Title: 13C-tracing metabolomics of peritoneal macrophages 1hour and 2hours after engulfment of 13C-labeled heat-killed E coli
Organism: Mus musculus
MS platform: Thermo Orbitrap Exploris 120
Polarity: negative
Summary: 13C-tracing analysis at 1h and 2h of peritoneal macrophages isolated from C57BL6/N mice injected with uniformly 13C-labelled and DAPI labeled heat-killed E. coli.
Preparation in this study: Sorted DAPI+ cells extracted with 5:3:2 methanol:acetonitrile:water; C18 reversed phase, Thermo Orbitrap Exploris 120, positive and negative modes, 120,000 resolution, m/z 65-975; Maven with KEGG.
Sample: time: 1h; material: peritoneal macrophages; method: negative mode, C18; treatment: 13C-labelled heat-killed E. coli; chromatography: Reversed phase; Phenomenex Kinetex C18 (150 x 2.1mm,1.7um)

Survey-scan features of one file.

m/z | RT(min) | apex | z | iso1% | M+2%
661.358 | 3.11 | 7.4e4 | - | - | -
659.379 | 3.12 | 3.3e5 | - | - | -
539.390 | 3.12 | 1.4e5 | - | - | -
680.478 | 3.12 | 1.4e5 | - | - | -
776.559 | 3.12 | 1.3e5 | - | - | -
657.461 | 3.12 | 7.6e4 | - | - | -
514.358 | 3.12 | 4.0e5 | - | - | -
740.522 | 3.12 | 2.4e5 | - | - | -
127.341 | 3.12 | 1.7e5 | - | - | -
241.073 | 3.12 | 1.5e5 | - | - | -
538.378 | 3.12 | 1.2e5 | - | - | -
734.436 | 3.12 | 9.4e4 | - | - | -
604.355 | 3.12 | 8.8e4 | - | - | -
681.551 | 3.13 | 2.6e5 | - | - | -
509.330 | 3.13 | 2.0e5 | - | - | -
844.644 | 3.13 | 1.7e5 | - | - | -
365.289 | 3.13 | 1.6e5 | - | - | -
115.004 | 3.13 | 9.1e4 | - | - | -
395.275 | 3.13 | 8.9e4 | - | - | -
511.334 | 3.13 | 1.6e5 | - | - | -
125.900 | 3.13 | 1.1e5 | - | - | -
592.336 | 3.13 | 1.1e5 | - | - | -
723.981 | 3.13 | 1.0e5 | - | - | -
724.519 | 3.14 | 4.8e5 | - | - | -
91.317 | 3.14 | 2.5e5 | - | - | -
661.376 | 3.14 | 1.5e5 | - | - | -
705.572 | 3.14 | 1.3e5 | - | - | -
515.351 | 3.14 | 1.1e5 | - | - | -
349.073 | 3.14 | 9.9e4 | - | - | -
712.485 | 3.14 | 9.0e4 | - | - | -
794.525 | 3.14 | 7.6e4 | - | - | -
647.306 | 3.14 | 3.5e5 | - | - | -
367.273 | 3.14 | 3.2e5 | - | - | -
148.994 | 3.14 | 1.1e5 | - | - | -
365.237 | 3.14 | 1.1e5 | - | - | -
277.058 | 3.14 | 7.7e4 | - | - | -
147.959 | 3.14 | 1.5e5 | - | - | -
876.506 | 3.14 | 1.2e5 | - | - | -
269.249 | 3.15 | 2.7e5 | - | - | -
723.481 | 3.15 | 8.8e4 | - | - | -
138.020 | 3.15 | 7.4e4 | - | - | -
65.014 | 3.15 | 8.8e4 | - | - | -
383.257 | 3.15 | 8.6e4 | - | - | -
187.061 | 3.15 | 8.3e4 | - | - | -
92.928 | 3.16 | 4.5e5 | - | - | -
505.206 | 3.16 | 1.0e5 | - | - | -
458.261 | 3.16 | 9.9e4 | - | - | -
687.579 | 3.16 | 8.6e4 | - | - | -
445.248 | 3.16 | 7.7e4 | - | - | -
738.521 | 3.17 | 1.1e5 | - | - | -
687.981 | 3.17 | 1.0e5 | - | - | -
126.905 | 3.17 | 8.6e4 | - | - | -
270.252 | 3.17 | 7.4e4 | - | - | -
365.280 | 3.17 | 5.3e5 | - | - | -
307.195 | 3.17 | 1.0e5 | - | - | -
724.988 | 3.17 | 9.8e4 | - | - | -
484.331 | 3.17 | 9.7e4 | - | - | -
816.532 | 3.17 | 9.5e4 | - | - | -
846.638 | 3.17 | 8.3e4 | - | - | -
199.007 | 3.17 | 8.2e4 | - | - | -
306.201 | 3.17 | 8.1e4 | - | - | -
97.328 | 3.17 | 7.7e4 | - | - | -
793.580 | 3.17 | 7.7e4 | - | - | -
631.365 | 3.18 | 1.1e5 | - | - | -
447.236 | 3.18 | 8.8e4 | - | - | -
698.471 | 3.18 | 8.6e4 | - | - | -
367.246 | 3.18 | 2.2e5 | - | - | -
336.966 | 3.18 | 8.9e4 | - | - | -
367.256 | 3.18 | 2.7e5 | - | - | -
365.290 | 3.18 | 1.1e5 | - | - | -
341.168 | 3.18 | 9.4e4 | - | - | -
114.020 | 3.18 | 8.3e4 | - | - | -
773.634 | 3.18 | 7.7e4 | - | - | -
125.900 | 3.19 | 1.4e5 | - | - | -
761.581 | 3.19 | 1.3e5 | - | - | -
446.171 | 3.19 | 1.1e5 | - | - | -
91.816 | 3.19 | 9.5e4 | - | - | -
525.357 | 3.19 | 9.1e4 | - | - | -
834.529 | 3.19 | 8.8e4 | - | - | -
510.340 | 3.19 | 8.5e4 | - | - | -
407.060 | 3.19 | 8.5e4 | - | - | -
173.046 | 3.19 | 7.6e4 | - | - | -
482.334 | 3.19 | 2.3e5 | - | - | -
596.348 | 3.19 | 2.1e5 | - | - | -
630.370 | 3.19 | 8.2e4 | - | - | -
278.050 | 3.20 | 1.9e5 | - | - | -
389.292 | 3.20 | 1.6e5 | - | - | -
112.015 | 3.20 | 9.4e4 | - | - | -
509.342 | 3.21 | 2.4e5 | - | - | -
127.341 | 3.21 | 1.6e5 | - | - | -
293.176 | 3.21 | 1.2e5 | - | - | -
711.981 | 3.21 | 1.2e5 | 2 | 86 | -
341.169 | 3.21 | 1.2e5 | - | - | -
481.115 | 3.21 | 1.0e5 | - | - | -
75.284 | 3.21 | 3.1e5 | - | - | -
80.280 | 3.21 | 1.7e5 | - | - | -
582.404 | 3.21 | 1.1e5 | - | - | -
845.631 | 3.21 | 1.1e5 | - | - | -
311.981 | 3.21 | 1.0e5 | - | - | -
795.574 | 3.21 | 9.7e4 | - | - | -
681.552 | 3.22 | 2.4e5 | - | - | -
343.177 | 3.22 | 2.0e5 | - | - | -
651.515 | 3.22 | 9.1e4 | - | - | -
511.340 | 3.22 | 1.9e5 | - | - | -
417.322 | 3.22 | 1.7e5 | - | - | -
255.088 | 3.22 | 1.1e5 | - | - | -
80.975 | 3.22 | 1.1e5 | - | - | -
493.188 | 3.22 | 1.0e5 | - | - | -
256.236 | 3.22 | 7.9e4 | - | - | -
395.239 | 3.22 | 7.3e4 | - | - | -
273.075 | 3.23 | 2.7e5 | - | - | -
511.334 | 3.23 | 1.5e5 | - | - | -
591.343 | 3.23 | 1.2e5 | - | - | -
315.254 | 3.23 | 1.0e5 | - | - | -
699.517 | 3.23 | 9.4e4 | - | - | -
687.981 | 3.23 | 9.0e4 | - | - | -
682.591 | 3.23 | 8.7e4 | - | - | -
736.489 | 3.23 | 8.4e4 | - | - | -
341.137 | 3.23 | 8.4e4 | - | - | -
850.491 | 3.23 | 8.4e4 | - | - | -
91.816 | 3.23 | 8.1e4 | - | - | -
137.892 | 3.23 | 6.6e5 | - | - | -
275.049 | 3.23 | 7.7e4 | - | - | -
599.544 | 3.23 | 1.1e5 | - | - | -
151.874 | 3.23 | 8.1e4 | - | - | -
269.249 | 3.24 | 4.8e5 | 1 | 19 | -
277.058 | 3.24 | 7.9e4 | - | - | -
681.547 | 3.24 | 2.4e5 | - | - | -
365.238 | 3.24 | 1.0e5 | - | - | -
510.340 | 3.24 | 9.2e4 | - | - | -
457.275 | 3.24 | 8.1e4 | - | - | -
418.344 | 3.24 | 7.8e4 | - | - | -
770.510 | 3.24 | 7.5e4 | - | - | -
112.986 | 3.25 | 6.9e5 | - | - | -
162.866 | 3.25 | 9.2e4 | - | - | -
734.436 | 3.25 | 9.6e4 | - | - | -
847.583 | 3.25 | 8.0e4 | - | - | -
799.555 | 3.25 | 7.6e4 | - | - | -
134.865 | 3.26 | 8.1e4 | - | - | -
313.165 | 3.26 | 7.7e4 | - | - | -
365.280 | 3.26 | 4.1e5 | - | - | -
651.515 | 3.26 | 9.0e4 | - | - | -
92.928 | 3.27 | 6.8e5 | - | - | -
844.644 | 3.27 | 1.3e5 | - | - | -
185.075 | 3.27 | 1.0e5 | - | - | -
125.900 | 3.27 | 9.8e4 | - | - | -
144.041 | 3.27 | 9.6e4 | - | - | -
83.025 | 3.27 | 3.5e5 | - | - | -
80.975 | 3.27 | 1.1e5 | - | - | -
147.019 | 3.27 | 9.6e4 | - | - | -
736.530 | 3.27 | 9.4e4 | - | - | -
375.070 | 3.27 | 8.4e4 | - | - | -
370.270 | 3.27 | 8.3e4 | - | - | -
445.248 | 3.27 | 7.8e4 | - | - | -
132.900 | 3.28 | 7.5e5 | - | - | -
154.869 | 3.28 | 1.8e5 | - | - | -
417.172 | 3.28 | 1.6e5 | - | - | -
780.472 | 3.28 | 1.4e5 | - | - | -
295.264 | 3.28 | 1.2e5 | - | - | -
741.526 | 3.28 | 1.1e5 | - | - | -
712.988 | 3.28 | 1.0e5 | - | - | -
407.060 | 3.28 | 9.7e4 | - | - | -
736.488 | 3.28 | 8.3e4 | - | - | -
369.268 | 3.29 | 4.6e5 | - | - | -
538.378 | 3.29 | 8.1e4 | - | - | -
109.016 | 3.29 | 7.9e4 | - | - | -
80.002 | 3.29 | 1.6e5 | - | - | -
575.248 | 3.29 | 1.2e5 | - | - | -
359.296 | 3.29 | 1.1e5 | - | - | -
846.578 | 3.29 | 1.0e5 | - | - | -
795.574 | 3.29 | 8.5e4 | - | - | -
505.206 | 3.29 | 7.9e4 | - | - | -
180.034 | 3.30 | 1.0e5 | - | - | -
753.547 | 3.30 | 9.9e4 | - | - | -
471.274 | 3.30 | 9.3e4 | - | - | -
126.905 | 3.30 | 8.3e4 | - | - | -
788.523 | 3.30 | 7.8e4 | - | - | -
712.485 | 3.30 | 9.8e4 | - | - | -
240.077 | 3.30 | 8.2e4 | - | - | -
112.986 | 3.31 | 7.3e5 | - | - | -
799.554 | 3.31 | 9.6e4 | - | - | -
699.477 | 3.31 | 7.7e4 | - | - | -
446.171 | 3.31 | 7.6e4 | - | - | -
146.035 | 3.31 | 7.4e4 | - | - | -
329.288 | 3.32 | 1.2e5 | - | - | -
650.305 | 3.32 | 8.3e4 | - | - | -
96.020 | 3.32 | 7.9e4 | - | - | -
367.246 | 3.32 | 2.2e5 | - | - | -
347.094 | 3.32 | 6.2e5 | - | - | -
344.175 | 3.32 | 6.1e5 | - | - | -
365.252 | 3.32 | 4.2e5 | - | - | -
369.269 | 3.32 | 3.3e5 | - | - | -
127.341 | 3.32 | 1.5e5 | - | - | -
687.579 | 3.32 | 1.1e5 | - | - | -
375.070 | 3.32 | 9.8e4 | - | - | -
349.073 | 3.32 | 8.8e4 | - | - | -
138.020 | 3.32 | 8.5e4 | - | - | -
847.582 | 3.32 | 8.4e4 | - | - | -
480.310 | 3.33 | 1.4e5 | - | - | -
822.438 | 3.33 | 1.4e5 | - | - | -
